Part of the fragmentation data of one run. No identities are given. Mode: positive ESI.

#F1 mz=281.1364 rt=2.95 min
msms = [(92.050, 30), (93.054, 3), (95.061, 6), (107.060, 4), (108.045, 65), (109.048, 4), (122.072, 12), (123.078, 3), (124.087, 100), (125.071, 3), (125.090, 6), (156.012, 47), (157.015, 3), (158.009, 3), (186.033, 42), (187.036, 3), (204.044, 50), (205.046, 3), (206.040, 3), (213.114, 21), (214.117, 3), (279.091, 14)]

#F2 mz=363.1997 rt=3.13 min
msms = [(362.244, 5), (363.199, 100)]

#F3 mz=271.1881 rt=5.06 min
msms = [(95.085, 5), (98.985, 5), (105.070, 5), (111.082, 8), (119.086, 6), (121.102, 8), (123.082, 5), (123.117, 6), (135.115, 6), (137.060, 6), (139.008, 5), (139.077, 6), (139.113, 5), (153.025, 5), (153.090, 10), (157.018, 10), (211.097, 6), (271.188, 100)]

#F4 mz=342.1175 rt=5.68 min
msms = [(95.086, 3), (97.065, 4), (109.064, 4), (121.064, 3), (123.080, 3), (139.077, 3), (157.016, 4), (184.109, 7), (212.108, 12), (213.109, 4), (240.071, 4), (258.078, 5), (268.097, 100), (269.100, 13), (270.104, 3), (276.088, 3), (280.068, 4), (286.110, 8), (292.099, 4), (298.078, 4), (305.079, 4), (314.085, 5), (316.088, 6), (326.048, 3), (333.118, 6), (334.095, 11), (340.133, 3), (342.115, 4)]

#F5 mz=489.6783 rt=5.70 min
msms = [(258.079, 2), (268.098, 52), (269.102, 10), (270.103, 2), (276.093, 3), (298.074, 4), (305.083, 8), (314.087, 32), (315.090, 3), (316.085, 7), (319.098, 24), (328.102, 62), (329.107, 5), (333.112, 52), (334.107, 8), (336.124, 4), (342.118, 100), (343.121, 12), (360.076, 2), (370.096, 3), (378.089, 3), (388.110, 9), (489.679, 7)]

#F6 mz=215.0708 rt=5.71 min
msms = [(56.968, 8), (84.997, 5), (90.905, 8), (119.085, 5), (123.082, 7), (141.021, 6), (169.086, 5), (184.113, 100), (185.116, 11), (212.108, 72), (213.112, 13)]

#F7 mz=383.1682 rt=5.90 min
msms = [(95.086, 5), (97.064, 9), (111.076, 7), (121.063, 32), (123.044, 15), (123.081, 14), (137.058, 16), (139.008, 7), (161.095, 6), (163.076, 7), (171.063, 36), (173.081, 12), (173.133, 6), (175.114, 5), (179.042, 6), (179.067, 8), (181.084, 7), (183.066, 10), (209.082, 6), (223.095, 9), (237.108, 8), (255.120, 13), (381.260, 100)]

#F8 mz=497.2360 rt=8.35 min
msms = [(107.087, 18), (121.064, 16), (121.104, 26), (123.042, 100), (123.081, 52), (137.057, 34), (139.073, 29), (165.089, 22), (177.089, 17), (179.067, 22), (179.105, 17), (181.082, 40), (183.064, 16), (193.084, 26), (195.101, 18), (197.080, 19), (209.079, 49), (221.117, 20), (235.131, 28), (237.110, 43), (251.095, 27), (251.121, 28), (255.120, 34), (267.123, 22), (283.263, 26), (295.150, 24), (307.151, 21), (495.258, 20)]

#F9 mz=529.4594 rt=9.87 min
msms = [(123.042, 11), (123.080, 2), (137.058, 4), (139.076, 2), (165.054, 3), (179.068, 2), (179.104, 2), (181.083, 3), (183.066, 2), (193.084, 3), (195.101, 3), (197.079, 6), (209.080, 6), (211.092, 2), (221.115, 3), (223.095, 2), (237.111, 3), (239.089, 2), (251.126, 2), (255.121, 5), (267.124, 4), (269.133, 3), (271.114, 2), (283.118, 2), (311.147, 2), (329.159, 3), (527.443, 17), (529.460, 100)]

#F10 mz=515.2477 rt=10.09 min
msms = [(121.063, 16), (123.042, 100), (123.080, 20), (137.058, 48), (139.075, 15), (165.052, 15), (165.089, 14), (179.104, 15), (181.084, 82), (183.062, 28), (193.082, 22), (195.098, 24), (197.078, 46), (209.078, 48), (223.093, 19), (235.133, 16), (237.110, 48), (239.089, 16), (253.106, 19), (253.139, 14), (255.119, 43), (267.120, 26), (269.140, 16), (271.114, 18), (283.116, 16), (329.160, 14), (513.262, 18), (515.246, 19)]

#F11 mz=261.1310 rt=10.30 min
msms = [(95.085, 3), (149.095, 5), (163.075, 4), (259.122, 5), (261.130, 100)]

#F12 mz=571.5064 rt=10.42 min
msms = [(121.064, 4), (123.042, 15), (137.057, 7), (179.068, 5), (181.085, 11), (183.063, 5), (193.085, 5), (195.099, 5), (197.079, 10), (209.078, 6), (211.095, 3), (223.094, 3), (235.131, 5), (237.111, 9), (251.124, 3), (253.105, 4), (253.142, 3), (255.120, 7), (267.125, 4), (295.151, 4), (309.167, 4), (311.145, 4), (313.164, 4), (325.161, 4), (327.143, 4), (329.157, 7), (569.491, 16), (571.506, 100)]

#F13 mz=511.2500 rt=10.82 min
msms = [(121.062, 33), (123.043, 100), (137.057, 41), (163.073, 21), (179.068, 24), (181.084, 54), (193.083, 39), (195.099, 48), (197.079, 29), (207.101, 20), (209.078, 51), (211.095, 21), (221.116, 40), (223.094, 40), (235.135, 23), (237.110, 43), (251.127, 27), (253.105, 25), (255.120, 28), (263.163, 22), (265.104, 30), (265.142, 24), (267.124, 49), (277.141, 23), (279.121, 28), (293.134, 19), (509.264, 47), (511.250, 36)]

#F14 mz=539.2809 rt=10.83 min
msms = [(123.042, 100), (137.057, 35), (177.089, 32), (179.068, 29), (179.105, 25), (181.084, 59), (193.084, 51), (195.100, 29), (197.080, 25), (209.079, 40), (221.114, 29), (223.094, 37), (235.131, 28), (237.111, 52), (239.088, 20), (251.124, 32), (255.121, 26), (267.121, 32), (277.144, 21), (293.140, 27), (293.169, 28), (295.151, 46), (311.293, 22), (335.183, 21), (351.179, 28), (537.253, 42), (537.335, 33), (539.282, 19)]

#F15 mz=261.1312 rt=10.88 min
msms = [(123.082, 6), (165.087, 3), (259.115, 6), (261.131, 100)]

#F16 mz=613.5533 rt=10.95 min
msms = [(123.042, 15), (137.057, 6), (179.068, 4), (181.084, 6), (183.063, 5), (193.082, 5), (195.098, 6), (197.079, 6), (209.081, 6), (211.095, 4), (221.115, 4), (223.094, 4), (235.132, 4), (237.109, 7), (251.128, 4), (253.106, 4), (255.123, 6), (295.152, 3), (307.151, 4), (309.131, 3), (309.168, 3), (311.149, 3), (313.164, 4), (325.162, 3), (329.157, 9), (611.319, 3), (611.542, 6), (613.553, 100)]

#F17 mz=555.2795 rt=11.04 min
msms = [(121.062, 17), (123.042, 100), (137.057, 26), (179.069, 25), (179.104, 16), (181.084, 53), (193.086, 35), (195.099, 47), (197.078, 39), (209.079, 38), (221.117, 18), (223.094, 26), (235.130, 18), (237.111, 43), (251.090, 14), (251.126, 31), (253.105, 20), (253.140, 21), (255.119, 18), (265.102, 18), (267.121, 22), (307.151, 14), (309.167, 23), (311.147, 17), (329.160, 16), (552.636, 31), (553.291, 35), (555.277, 22)]

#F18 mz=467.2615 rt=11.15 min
msms = [(123.042, 100), (137.057, 21), (163.074, 23), (179.069, 30), (179.106, 33), (181.085, 37), (193.084, 29), (195.100, 24), (197.082, 25), (207.099, 21), (209.079, 54), (219.102, 21), (221.114, 30), (223.095, 38), (235.095, 19), (235.131, 36), (237.111, 83), (251.125, 31), (255.122, 18), (267.119, 26), (277.142, 21), (281.133, 20), (295.117, 19), (295.154, 23), (307.150, 18), (335.184, 21), (465.239, 55), (465.287, 31)]

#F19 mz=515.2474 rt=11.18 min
msms = [(121.063, 21), (123.042, 100), (137.058, 50), (179.068, 26), (181.084, 57), (183.064, 29), (193.085, 26), (195.101, 46), (197.080, 41), (209.078, 38), (210.083, 20), (211.094, 33), (223.094, 29), (235.131, 19), (237.110, 50), (251.125, 29), (253.104, 25), (255.121, 72), (267.121, 29), (269.136, 19), (283.265, 20), (293.138, 17), (295.150, 31), (311.146, 24), (313.164, 19), (325.161, 28), (512.503, 17), (513.266, 32)]

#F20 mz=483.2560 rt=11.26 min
msms = [(121.063, 38), (123.043, 100), (137.057, 43), (163.072, 21), (177.089, 36), (179.068, 50), (179.104, 27), (181.084, 52), (183.063, 27), (193.085, 38), (195.100, 35), (197.078, 21), (209.079, 49), (221.114, 36), (223.094, 61), (235.132, 29), (237.111, 71), (239.089, 19), (251.126, 39), (253.106, 19), (255.123, 30), (277.145, 30), (293.138, 24), (295.152, 45), (351.176, 24), (353.193, 24), (481.240, 37), (483.254, 42)]

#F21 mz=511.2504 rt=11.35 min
msms = [(123.042, 100), (137.058, 47), (163.074, 25), (179.069, 30), (181.084, 42), (191.069, 21), (193.084, 43), (195.100, 43), (197.079, 41), (207.100, 23), (209.079, 67), (211.093, 21), (221.116, 25), (223.096, 37), (235.129, 27), (237.111, 48), (239.089, 28), (251.126, 25), (255.122, 23), (256.265, 32), (267.120, 61), (279.155, 20), (283.263, 20), (307.152, 29), (323.145, 20), (509.245, 21), (509.274, 34), (511.255, 32)]

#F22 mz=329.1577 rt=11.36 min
msms = [(80.026, 7), (113.060, 10), (121.064, 16), (122.031, 7), (123.042, 73), (125.022, 14), (137.058, 27), (138.065, 9), (139.074, 7), (163.073, 11), (165.052, 20), (179.102, 6), (181.084, 41), (183.064, 51), (197.078, 43), (197.112, 8), (198.081, 8), (211.096, 6), (223.087, 10), (225.072, 9), (235.134, 6), (237.108, 7), (253.106, 8), (253.141, 6), (255.121, 100), (256.125, 14), (327.174, 8), (329.156, 42)]

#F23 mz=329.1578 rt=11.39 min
msms = [(95.047, 13), (121.062, 26), (123.043, 49), (125.020, 6), (137.058, 21), (138.065, 16), (139.078, 10), (165.052, 16), (179.068, 7), (181.083, 25), (183.064, 46), (197.079, 34), (198.081, 8), (213.105, 6), (223.094, 7), (227.048, 6), (235.131, 6), (237.111, 9), (239.094, 8), (253.100, 11), (255.121, 100), (256.123, 10), (269.138, 8), (273.114, 8), (295.115, 5), (327.139, 7), (327.180, 9), (329.156, 36)]

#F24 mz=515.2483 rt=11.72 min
msms = [(123.042, 100), (137.058, 43), (179.070, 19), (179.104, 21), (181.084, 56), (183.063, 17), (193.084, 31), (195.100, 36), (197.081, 49), (209.078, 45), (221.117, 15), (223.094, 24), (235.128, 16), (237.111, 44), (239.091, 16), (251.125, 22), (253.107, 21), (253.141, 17), (255.120, 42), (267.120, 16), (271.116, 20), (281.136, 20), (295.152, 24), (309.168, 16), (311.149, 15), (385.185, 16), (512.507, 22), (513.268, 25)]

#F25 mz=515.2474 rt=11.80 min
msms = [(123.042, 100), (124.048, 12), (137.058, 45), (165.052, 12), (179.070, 16), (181.083, 62), (183.064, 13), (193.085, 22), (195.100, 29), (197.079, 37), (207.099, 14), (209.079, 38), (211.094, 17), (223.092, 22), (235.133, 17), (237.109, 31), (251.092, 14), (251.125, 12), (253.106, 14), (253.142, 16), (255.120, 50), (256.264, 24), (267.121, 18), (271.114, 12), (311.147, 16), (313.165, 15), (512.502, 14), (513.267, 18)]

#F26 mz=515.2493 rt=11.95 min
msms = [(121.062, 25), (123.042, 100), (137.059, 49), (165.052, 29), (179.067, 28), (181.083, 87), (183.063, 43), (193.084, 44), (195.100, 50), (197.078, 75), (209.078, 32), (211.095, 26), (221.117, 26), (223.095, 34), (237.108, 49), (239.090, 25), (251.126, 24), (253.107, 22), (255.121, 71), (267.119, 48), (269.138, 28), (271.116, 25), (283.268, 24), (295.153, 28), (311.148, 31), (329.159, 22), (513.275, 25), (515.250, 22)]

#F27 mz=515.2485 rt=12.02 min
msms = [(121.063, 16), (123.042, 100), (137.057, 46), (165.053, 18), (177.087, 18), (179.068, 28), (181.084, 75), (183.061, 25), (193.084, 31), (195.100, 42), (197.077, 55), (209.078, 44), (211.093, 19), (223.097, 22), (235.134, 19), (237.110, 35), (251.124, 26), (255.120, 48), (267.120, 27), (269.135, 16), (271.117, 18), (281.139, 16), (283.114, 21), (283.264, 19), (295.153, 27), (325.162, 22), (512.504, 25), (513.264, 29)]

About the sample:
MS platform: maXis
Preparation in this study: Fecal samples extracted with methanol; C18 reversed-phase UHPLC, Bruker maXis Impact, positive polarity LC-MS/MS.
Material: standard mix
Run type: standard
Method: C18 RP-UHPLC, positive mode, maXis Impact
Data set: SEED Mouse Fecal
MassIVE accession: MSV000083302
